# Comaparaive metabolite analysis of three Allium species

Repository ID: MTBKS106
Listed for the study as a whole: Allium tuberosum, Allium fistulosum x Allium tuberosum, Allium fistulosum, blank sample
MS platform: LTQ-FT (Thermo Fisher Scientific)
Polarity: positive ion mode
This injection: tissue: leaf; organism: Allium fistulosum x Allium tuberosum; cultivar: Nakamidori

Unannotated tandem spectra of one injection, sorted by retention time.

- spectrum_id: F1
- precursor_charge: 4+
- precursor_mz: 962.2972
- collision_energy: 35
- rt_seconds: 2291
360.017:57
473.067:115
572.143:137
735.050:39
745.877:60
817.302:162
836.463:49
846.390:189
879.268:464
880.174:48
917.123:388
1003.835:213
1037.442:215
1085.968:92
1091.896:999
1093.954:37
1096.062:89
1097.283:61
1118.335:141
1119.117:99
1124.933:747
1162.557:151
1186.438:41
1209.188:126
1268.588:47
1308.278:82
1318.459:37
1395.322:48
$$$$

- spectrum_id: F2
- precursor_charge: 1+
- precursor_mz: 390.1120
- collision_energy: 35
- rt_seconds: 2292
132.070:250
149.175:58
165.012:121
165.962:74
225.185:62
243.153:60
254.925:74
283.997:53
307.936:626
308.974:56
313.208:51
326.260:77
330.232:49
331.808:73
344.347:79
345.248:65
347.969:55
354.267:266
358.262:49
365.053:66
367.282:118
369.015:49
371.208:160
372.310:999
373.009:64
374.944:132
376.145:129
380.838:80
$$$$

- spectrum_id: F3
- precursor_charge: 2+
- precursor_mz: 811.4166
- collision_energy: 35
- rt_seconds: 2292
666.112:118
679.799:248
680.543:273
722.569:123
723.513:30
736.621:999
737.555:126
788.086:186
788.991:46
793.215:55
793.847:31
801.796:61
994.406:34
1065.509:53
1066.482:33
1164.601:177
1165.595:88
1221.535:51
1222.609:33
$$$$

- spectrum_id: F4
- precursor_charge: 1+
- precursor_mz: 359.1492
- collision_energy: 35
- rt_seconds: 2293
165.184:64
269.077:32
270.075:33
271.151:97
295.083:37
313.284:34
339.062:541
340.366:271
341.290:203
343.011:999
349.764:93
$$$$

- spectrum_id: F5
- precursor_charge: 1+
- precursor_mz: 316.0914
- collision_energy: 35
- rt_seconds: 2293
160.975:35
175.090:43
189.172:45
229.065:42
235.792:53
242.264:264
250.239:125
254.842:64
258.763:40
260.088:103
261.076:421
263.033:82
267.235:52
268.076:65
271.845:157
272.987:110
274.738:156
279.035:112
280.326:506
287.335:189
288.209:97
292.716:36
294.935:35
297.288:236
298.349:999
306.840:53
308.354:136
313.826:54
$$$$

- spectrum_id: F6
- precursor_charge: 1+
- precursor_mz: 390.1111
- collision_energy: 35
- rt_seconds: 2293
132.160:259
149.073:42
297.255:69
298.153:139
308.072:273
321.727:113
324.384:47
326.325:133
340.992:39
344.239:222
349.188:34
354.393:315
363.330:37
371.389:99
372.298:999
375.161:30
381.432:97
$$$$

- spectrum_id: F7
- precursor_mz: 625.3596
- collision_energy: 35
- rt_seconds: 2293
381.221:138
395.217:100
396.253:36
413.178:649
414.232:49
415.248:105
450.232:44
546.962:30
593.331:138
607.282:999
608.321:251
$$$$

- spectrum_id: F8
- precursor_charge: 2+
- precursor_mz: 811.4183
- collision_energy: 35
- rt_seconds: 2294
665.806:61
666.534:78
680.112:493
681.015:97
722.713:130
727.696:48
736.592:999
737.510:203
787.812:116
788.555:134
793.319:70
794.073:44
801.739:61
994.506:48
1065.516:78
1164.529:161
1165.573:97
1166.591:41
1221.561:65
1222.628:51
$$$$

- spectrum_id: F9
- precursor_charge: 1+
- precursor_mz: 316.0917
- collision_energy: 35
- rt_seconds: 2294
133.029:73
135.116:196
190.186:49
202.999:73
231.228:98
245.079:58
245.808:56
247.906:63
252.129:99
261.029:596
262.066:60
270.067:54
272.017:177
273.142:219
275.036:156
279.156:165
280.350:359
285.004:44
287.213:251
288.794:96
290.881:64
294.152:133
295.059:53
297.278:543
298.300:999
301.840:142
303.981:63
306.758:42
$$$$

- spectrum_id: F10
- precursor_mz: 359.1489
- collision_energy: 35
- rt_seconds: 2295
265.077:48
271.087:46
313.294:45
314.314:38
331.276:43
338.973:505
340.269:207
341.169:295
343.016:999
349.765:176
$$$$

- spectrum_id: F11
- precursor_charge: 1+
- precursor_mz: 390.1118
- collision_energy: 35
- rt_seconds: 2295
132.128:228
149.058:59
166.924:40
281.009:37
282.250:55
296.867:106
298.054:377
307.976:162
321.985:36
324.396:43
344.387:195
348.861:51
354.387:150
372.223:999
$$$$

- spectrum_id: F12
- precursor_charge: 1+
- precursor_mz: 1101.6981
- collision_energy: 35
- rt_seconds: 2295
339.168:77
340.299:39
485.297:182
486.256:155
504.311:31
599.394:51
607.284:68
608.379:78
633.137:31
647.252:342
648.322:213
665.269:863
666.273:999
834.941:89
860.533:45
891.408:58
892.536:137
893.428:77
970.341:62
971.563:86
988.934:38
1043.873:94
1044.501:246
1074.573:40
1083.937:164
1084.660:354
$$$$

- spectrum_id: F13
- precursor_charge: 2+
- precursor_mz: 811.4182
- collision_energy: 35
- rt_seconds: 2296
665.886:60
666.640:47
680.083:483
681.038:133
722.348:64
722.951:57
723.562:32
727.740:37
728.689:36
736.598:999
737.511:212
787.835:101
788.460:74
789.220:52
793.107:67
794.229:53
801.717:66
994.384:34
1065.530:80
1066.564:38
1164.542:190
1165.558:90
1166.612:43
1221.547:73
1222.558:31
$$$$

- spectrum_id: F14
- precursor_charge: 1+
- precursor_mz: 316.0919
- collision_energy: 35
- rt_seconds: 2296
207.125:73
212.201:218
213.128:89
226.991:76
236.103:136
243.055:101
248.112:106
250.090:295
251.218:197
254.010:390
254.962:97
256.085:75
259.250:102
260.886:999
262.811:96
269.771:107
270.797:145
273.082:482
274.295:244
274.966:249
278.970:126
280.181:457
287.061:95
288.270:146
293.178:214
300.246:130
307.299:116
308.170:104
$$$$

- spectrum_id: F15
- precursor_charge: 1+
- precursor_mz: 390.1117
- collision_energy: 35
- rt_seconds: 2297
132.121:253
298.179:39
308.132:99
324.396:67
336.319:49
344.329:292
354.344:294
372.223:999
375.974:51
$$$$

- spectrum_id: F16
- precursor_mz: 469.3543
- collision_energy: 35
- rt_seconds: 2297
165.089:47
289.945:47
328.282:44
349.332:89
353.024:71
355.054:200
356.055:41
364.019:41
369.181:61
371.314:67
374.944:88
382.118:40
388.405:71
421.055:68
423.204:130
424.981:582
426.001:438
427.178:117
428.090:517
437.263:71
438.187:88
439.123:50
444.804:58
448.519:71
451.147:579
452.869:999
454.028:620
460.119:69
$$$$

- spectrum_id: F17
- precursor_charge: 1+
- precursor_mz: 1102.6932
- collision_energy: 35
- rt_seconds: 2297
339.298:70
372.316:58
485.284:260
486.330:136
487.392:100
505.352:43
514.231:38
535.844:40
598.302:55
607.174:83
608.320:114
632.649:65
647.326:361
648.422:262
665.260:999
666.370:968
746.388:59
834.408:47
835.427:65
892.360:142
893.472:139
970.395:42
971.488:80
989.617:77
1044.498:240
1074.345:45
1083.667:87
1084.620:475
$$$$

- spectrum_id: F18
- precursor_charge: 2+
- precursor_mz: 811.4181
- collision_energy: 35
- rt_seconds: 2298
666.128:123
666.939:37
680.109:462
681.031:91
722.591:136
736.615:999
737.576:181
788.074:187
788.885:63
793.186:67
794.103:43
801.376:34
802.118:71
994.461:39
1065.513:74
1066.513:45
1164.565:163
1165.568:120
1166.594:34
1221.554:62
1222.527:49
$$$$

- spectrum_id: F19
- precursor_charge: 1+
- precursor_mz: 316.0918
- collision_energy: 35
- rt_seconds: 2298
109.090:33
174.035:48
183.099:35
212.217:87
218.971:60
224.205:45
227.275:70
230.047:86
241.292:101
245.000:41
250.291:54
251.293:81
261.002:570
270.062:35
272.323:163
273.151:338
275.223:37
279.071:309
287.785:124
288.793:77
289.885:30
293.259:172
294.269:41
296.123:119
297.864:999
301.348:153
306.756:66
$$$$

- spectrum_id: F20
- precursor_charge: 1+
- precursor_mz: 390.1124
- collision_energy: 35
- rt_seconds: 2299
132.108:233
307.934:175
326.246:135
344.378:206
372.281:999
$$$$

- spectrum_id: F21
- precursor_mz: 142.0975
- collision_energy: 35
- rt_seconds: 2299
97.993:999
113.936:58
$$$$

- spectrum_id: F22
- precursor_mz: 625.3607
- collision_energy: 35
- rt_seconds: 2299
195.199:37
381.189:164
395.297:113
396.342:33
413.191:646
414.182:91
415.375:129
448.317:37
450.357:34
593.312:128
607.218:999
608.265:208
609.081:44
$$$$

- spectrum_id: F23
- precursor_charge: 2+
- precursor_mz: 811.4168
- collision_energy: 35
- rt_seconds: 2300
665.796:81
666.527:77
680.082:499
680.994:93
722.643:140
727.622:31
736.607:999
737.480:210
788.113:212
788.919:38
793.120:49
794.123:48
801.678:75
994.444:46
1065.496:81
1066.507:32
1164.561:173
1165.547:110
1166.643:37
1221.572:60
1222.631:40
$$$$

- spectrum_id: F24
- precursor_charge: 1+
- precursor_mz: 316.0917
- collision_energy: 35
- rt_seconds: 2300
151.047:61
175.110:80
177.184:45
222.804:36
238.060:53
250.080:147
256.122:31
261.235:154
269.960:206
273.087:351
274.163:65
288.218:194
293.030:105
297.298:251
298.217:999
299.229:63
301.177:64
303.329:63
306.757:104
$$$$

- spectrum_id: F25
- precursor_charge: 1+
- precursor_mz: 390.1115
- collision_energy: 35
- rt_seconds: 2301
132.157:212
165.210:59
307.968:132
326.365:74
344.254:176
354.362:220
372.271:999
375.092:42
$$$$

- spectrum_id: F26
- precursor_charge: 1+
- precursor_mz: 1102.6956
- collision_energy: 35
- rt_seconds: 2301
339.264:76
391.280:38
485.333:208
486.280:195
504.179:66
536.177:39
607.324:110
608.322:105
619.338:40
632.080:51
647.346:290
648.310:156
665.290:999
666.356:757
745.297:49
834.458:38
860.501:46
874.546:35
891.373:90
892.420:94
893.401:80
970.486:56
971.428:46
989.521:36
1043.442:129
1044.568:208
1083.608:187
1084.696:328
$$$$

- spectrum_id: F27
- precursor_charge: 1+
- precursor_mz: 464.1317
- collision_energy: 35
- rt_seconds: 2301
135.135:151
149.069:514
160.189:157
177.025:449
195.126:885
196.202:402
209.030:211
221.088:162
252.848:223
347.371:355
353.399:271
364.272:257
365.275:268
371.392:368
379.308:374
382.257:170
400.193:194
408.054:246
417.372:254
418.425:279
420.304:278
422.714:623
427.106:460
428.029:164
431.443:206
445.389:999
446.401:473
454.726:386
$$$$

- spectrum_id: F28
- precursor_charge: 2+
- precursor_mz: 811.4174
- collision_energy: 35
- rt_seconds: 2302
456.033:30
666.092:87
666.884:41
679.779:269
680.519:300
722.673:117
723.413:31
727.683:57
736.625:999
737.630:165
788.119:195
789.077:58
792.747:31
793.478:102
801.753:99
994.476:52
1065.445:87
1066.482:50
1164.540:191
1165.552:118
1166.643:41
1221.544:55
1222.546:64
$$$$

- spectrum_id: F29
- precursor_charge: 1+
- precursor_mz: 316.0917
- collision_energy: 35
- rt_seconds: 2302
151.106:49
188.049:33
199.089:31
228.159:48
232.095:73
233.925:50
237.049:42
239.984:41
242.072:286
242.996:82
247.183:64
255.298:43
258.011:40
260.214:33
261.073:509
261.893:30
272.186:60
273.053:139
274.087:55
274.846:79
279.029:290
280.286:439
283.274:76
285.008:105
287.296:157
289.029:71
290.017:102
298.323:999
$$$$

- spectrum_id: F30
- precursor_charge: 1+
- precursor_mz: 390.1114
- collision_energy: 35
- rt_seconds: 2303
132.040:280
165.082:80
308.055:215
314.293:36
321.957:95
324.373:48
326.249:75
336.107:44
354.165:227
371.292:73
372.349:999
374.900:37
380.812:62
$$$$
